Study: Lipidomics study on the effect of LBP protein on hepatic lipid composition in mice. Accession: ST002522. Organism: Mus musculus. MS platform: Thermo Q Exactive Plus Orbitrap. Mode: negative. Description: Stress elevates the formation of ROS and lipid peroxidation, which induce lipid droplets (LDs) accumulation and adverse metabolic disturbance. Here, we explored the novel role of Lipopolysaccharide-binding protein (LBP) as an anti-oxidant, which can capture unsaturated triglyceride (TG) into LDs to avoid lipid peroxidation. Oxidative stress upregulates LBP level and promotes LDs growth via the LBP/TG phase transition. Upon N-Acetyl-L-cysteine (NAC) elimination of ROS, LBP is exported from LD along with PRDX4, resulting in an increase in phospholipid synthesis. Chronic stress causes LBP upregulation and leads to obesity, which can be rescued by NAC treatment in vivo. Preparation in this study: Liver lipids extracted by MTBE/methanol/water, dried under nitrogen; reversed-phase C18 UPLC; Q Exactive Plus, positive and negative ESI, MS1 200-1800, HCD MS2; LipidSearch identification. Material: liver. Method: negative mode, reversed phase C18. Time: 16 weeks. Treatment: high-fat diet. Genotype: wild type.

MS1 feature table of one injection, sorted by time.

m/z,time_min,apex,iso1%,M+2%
302.8967,0.03,4.1e4,-,-
214.9922,0.03,5.0e4,-,-
780.7574,0.04,4.3e4,-,-
387.1120,0.06,4.5e4,-,-
301.5399,0.13,4.8e4,-,-
258.9496,0.13,4.3e4,-,-
301.5446,0.22,6.3e4,-,-
273.1324,0.24,4.6e4,-,-
214.9497,0.24,4.5e4,-,-
268.7512,0.26,4.3e4,-,-
359.8690,0.29,5.2e4,-,-
536.8187,0.31,5.3e4,-,-
270.7492,0.31,4.7e4,-,-
215.0905,0.35,8.6e4,-,-
489.8254,0.38,3.8e4,-,-
604.8074,0.40,5.1e4,-,-
527.3552,0.44,4.6e4,-,-
573.7865,0.44,4.1e4,-,-
507.8725,0.44,4.1e4,-,-
321.9017,0.47,4.6e4,-,-
214.9524,0.47,4.2e4,-,-
506.8582,0.47,3.9e4,-,-
764.7789,0.51,6.3e4,-,-
221.8406,0.51,4.9e4,-,-
214.9923,0.51,4.4e4,-,-
395.9055,0.51,3.9e4,-,-
605.8411,0.54,4.1e4,-,-
373.9022,0.54,4.0e4,-,-
576.8010,0.54,3.8e4,-,-
301.5443,0.56,6.2e4,-,-
472.3333,0.58,3.9e4,-,-
340.8334,0.60,4.1e4,-,-
534.8006,0.60,4.0e4,-,-
266.1494,0.63,4.9e4,-,-
240.9262,0.63,4.2e4,-,-
317.8778,0.67,4.5e4,-,-
297.1684,0.67,4.3e4,-,-
536.8804,0.67,4.3e4,-,-
232.9212,0.69,4.0e4,-,-
231.1220,0.74,4.4e4,-,-
